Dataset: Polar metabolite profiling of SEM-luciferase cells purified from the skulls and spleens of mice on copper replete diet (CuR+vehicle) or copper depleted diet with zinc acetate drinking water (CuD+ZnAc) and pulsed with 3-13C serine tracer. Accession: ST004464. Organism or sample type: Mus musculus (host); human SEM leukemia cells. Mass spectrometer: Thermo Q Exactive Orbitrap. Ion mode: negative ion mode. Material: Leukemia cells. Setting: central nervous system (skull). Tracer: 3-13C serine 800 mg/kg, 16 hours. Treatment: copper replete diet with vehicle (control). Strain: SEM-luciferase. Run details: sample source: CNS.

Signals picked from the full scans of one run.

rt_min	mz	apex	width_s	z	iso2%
6.31	375.076	5.4e6	11	1	-
6.39	323.063	1.3e7	21	-	-
6.39	339.201	4.9e6	70	-	-
6.41	311.170	9.3e6	68	1	-
6.41	325.186	9.1e6	71	1	7
6.41	255.234	4.9e6	67	-	-
6.47	259.047	7.8e6	31	-	-
6.56	190.036	1.3e7	54	-	-
6.56	130.015	9.0e6	23	-	-
6.60	167.022	8.1e6	5	-	-
6.68	287.053	1.0e7	14	1	3
6.76	167.022	4.3e7	10	1	-
6.77	145.015	6.4e6	26	-	-
6.81	195.052	1.0e7	29	1	-
6.83	102.056	1.1e7	15	1	-
6.83	363.039	6.7e6	31	1	-
6.85	355.053	4.9e6	39	1	-
6.89	337.060	9.5e6	24	1	-
6.89	138.986	6.0e6	8	-	-
6.91	245.044	8.7e7	30	1	-
6.91	197.987	8.5e7	68	1	5
6.91	335.044	4.7e7	21	1	2
6.91	173.010	3.0e7	71	1	-
6.91	211.002	1.2e7	20	1	2
6.91	334.048	1.2e7	23	-	-
6.91	94.981	1.1e7	45	-	-
6.93	163.025	1.1e8	36	1	1
6.93	307.049	5.8e7	24	1	2
6.93	165.041	4.2e7	40	1	1
6.93	309.064	1.2e7	31	1	-
6.93	106.996	6.4e6	66	-	-
6.95	316.992	2.9e7	20	1	9
6.95	103.004	2.7e7	20	1	1
6.95	306.053	1.5e7	24	-	-
6.95	278.057	1.4e7	31	-	-
6.95	320.999	7.0e6	20	1	10
6.97	135.030	2.1e8	33	1	1
6.97	279.054	5.7e7	31	1	2
6.97	138.986	5.5e6	18	-	-
7.06	129.020	1.9e7	9	-	-
7.12	103.004	1.8e7	14	-	-
7.12	94.981	1.1e7	9	-	-
7.14	181.072	7.1e6	14	-	-
7.18	289.996	3.5e7	33	1	1
7.18	142.999	1.1e7	9	-	-
7.18	115.004	6.9e6	7	-	-
7.22	294.992	4.9e6	14	1	61
7.31	103.004	1.3e7	15	-	-
7.31	309.047	9.1e6	14	1	5
7.31	281.052	5.6e6	11	1	-
7.33	339.058	4.5e6	22	1	-
7.35	129.020	1.9e7	22	-	-
7.37	96.970	1.3e7	8	-	-
7.37	319.049	4.9e6	21	-	-
7.41	145.009	7.1e6	11	-	-
7.41	92.928	4.6e6	38	-	-
7.46	146.018	7.9e7	11	-	-
7.46	321.050	1.0e7	14	1	-
7.50	175.018	4.4e6	15	-	-
7.54	145.019	1.1e7	24	-	-
7.58	180.991	3.0e7	19	1	35
7.58	87.009	1.5e7	18	-	-
7.58	71.014	6.0e6	15	-	-
7.60	145.015	2.0e9	23	1	1
7.60	291.037	1.5e7	15	1	-
7.60	161.010	7.6e6	32	-	-
7.62	115.004	6.1e7	26	1	1
7.62	214.997	1.1e7	26	1	35
7.62	130.062	5.7e6	11	-	-
7.64	71.014	5.0e6	6	-	-
7.65	142.999	4.9e7	23	-	-
7.65	308.100	4.9e6	14	1	-
7.67	135.030	3.5e7	9	-	-
7.67	87.009	1.5e7	8	1	-
7.67	337.043	4.7e6	38	-	-
7.67	112.988	4.6e6	17	-	-
7.69	129.020	2.8e7	18	-	-
7.69	175.017	7.7e6	8	-	-
7.69	231.052	7.3e6	13	1	-
7.71	226.997	1.2e8	38	1	33
7.71	118.051	5.2e7	10	1	-
7.71	208.986	2.7e7	44	1	36
7.71	99.009	9.1e6	37	-	-
7.71	154.063	8.8e6	23	-	-
7.71	323.063	7.2e6	23	-	-
7.73	168.013	8.2e6	27	-	-
7.75	292.073	3.9e7	21	-	-
7.75	242.081	3.4e7	19	1	-
7.75	294.070	1.4e7	19	-	-
7.75	182.010	4.9e6	50	-	-
7.77	195.052	5.6e7	11	1	-
7.77	175.018	9.5e6	17	-	-
7.77	226.013	5.9e6	53	-	-
7.77	309.065	5.0e6	16	1	97
7.81	165.041	2.3e8	11	1	1
7.83	339.075	2.7e7	10	1	38
7.83	88.041	1.2e7	6	-	-
7.83	139.985	7.8e6	24	-	-
7.83	338.079	6.3e6	10	-	-
7.83	124.008	6.0e6	16	-	-
7.85	349.060	8.7e6	18	1	-
7.85	333.069	6.4e6	29	-	-
7.85	664.122	5.5e6	15	1	-
7.85	365.055	5.4e6	17	-	-
7.85	369.086	4.9e6	10	1	70
7.86	98.967	7.4e6	13	-	-
7.88	96.970	2.0e7	22	-	-
7.88	272.090	1.2e7	30	1	-
7.90	331.073	1.4e8	30	1	-
7.90	168.013	6.0e7	9	1	4
7.90	124.008	8.6e6	5	-	-
7.90	402.015	4.7e6	10	1	-
7.90	353.055	4.6e6	15	-	-
7.92	255.993	2.2e7	11	1	4
7.92	432.026	5.3e6	14	1	-
7.94	88.041	2.4e7	15	1	-
7.94	212.003	7.5e6	24	-	-
7.96	135.030	1.6e7	13	-	-
7.96	265.057	4.6e6	17	-	-
8.00	374.116	4.3e6	14	1	-
8.02	346.057	1.1e8	10	1	6
8.02	678.141	4.6e6	9	1	-
8.07	522.090	1.9e7	13	1	10
8.07	245.031	8.1e6	15	1	-
8.07	94.981	6.5e6	18	-	-
8.09	145.062	2.9e7	15	1	-
8.09	367.053	2.4e7	17	1	4
8.09	471.072	1.8e7	9	1	5
8.09	375.039	6.7e6	9	1	-
8.09	662.106	6.4e6	9	1	-
8.11	456.088	1.9e7	21	1	-
8.11	838.141	7.9e6	13	1	-
8.11	787.122	5.3e6	11	1	-
8.15	175.032	4.0e7	7	-	-
8.17	124.008	5.4e8	16	1	4
8.17	175.016	5.2e7	17	-	-
8.17	175.013	2.0e7	22	-	-
8.17	749.086	4.3e6	10	-	-
8.19	300.040	1.7e8	18	1	5
8.19	249.023	4.5e7	14	-	-
8.19	499.053	2.2e7	10	1	19
8.19	624.070	8.9e6	10	1	-
8.19	251.018	4.9e6	10	-	-
8.21	175.025	9.0e9	8	-	-
8.21	125.007	5.4e6	15	-	-
8.23	142.999	2.0e7	39	-	-
8.25	174.962	2.0e7	6	-	-
8.27	87.009	3.8e7	10	-	-
8.27	271.005	1.1e7	19	-	-
8.27	71.014	8.3e6	23	-	-
8.30	175.025	1.0e10	11	1	-
8.30	211.002	1.5e7	33	-	-
8.30	212.999	5.4e6	29	-	-
8.34	115.004	2.2e8	31	1	-
8.34	174.018	3.1e7	35	-	-
8.34	175.040	1.5e7	26	-	-
8.34	175.008	1.0e7	8	-	-
8.36	113.025	1.6e7	32	-	-
8.36	322.023	8.9e6	31	-	-
8.38	351.058	3.4e8	29	1	3
8.38	87.009	3.7e7	11	1	-
8.38	175.049	6.5e6	26	-	-
8.38	175.058	5.7e6	14	-	-
8.38	175.052	5.6e6	19	-	-
8.42	175.017	8.0e7	17	1	-
8.44	174.962	1.8e7	8	-	-
8.46	85.030	4.4e6	34	-	-
8.47	176.028	6.6e8	15	-	-
8.47	359.044	2.6e7	51	-	-
8.47	175.086	1.6e7	9	-	-
8.47	175.037	1.5e7	32	-	-
8.49	175.019	7.4e7	13	1	-
8.49	175.033	6.3e7	18	-	-
8.49	373.040	2.5e7	24	1	-
8.51	146.046	2.0e7	3	-	-
8.53	87.009	3.2e7	6	-	-
8.53	175.008	1.1e7	7	-	-
8.53	175.044	7.2e6	13	-	-
8.53	175.000	5.2e6	25	-	-
8.55	164.012	8.5e7	5	-	-
8.55	127.004	2.2e7	37	1	-
8.55	112.988	1.0e7	46	-	-
8.55	99.009	8.5e6	69	-	-
8.55	175.090	8.3e6	8	-	-
8.57	128.036	4.6e7	5	-	-
8.57	681.100	3.8e7	9	1	7
8.57	344.007	9.2e6	11	-	-
8.57	358.048	7.4e6	50	-	-
8.57	630.080	4.7e6	9	1	-
8.59	505.064	2.8e7	10	1	-
8.59	454.047	5.7e6	8	-	-
8.59	175.004	4.6e6	15	-	-
8.63	164.012	1.1e8	9	2	-
8.63	329.032	7.4e7	14	1	-
8.63	175.034	3.7e7	13	-	-
8.63	277.057	8.6e6	34	-	-
8.63	406.010	8.0e6	11	-	-
8.65	155.000	2.1e7	39	1	-
8.65	652.119	9.3e6	9	1	-
8.67	102.056	5.9e7	5	1	-
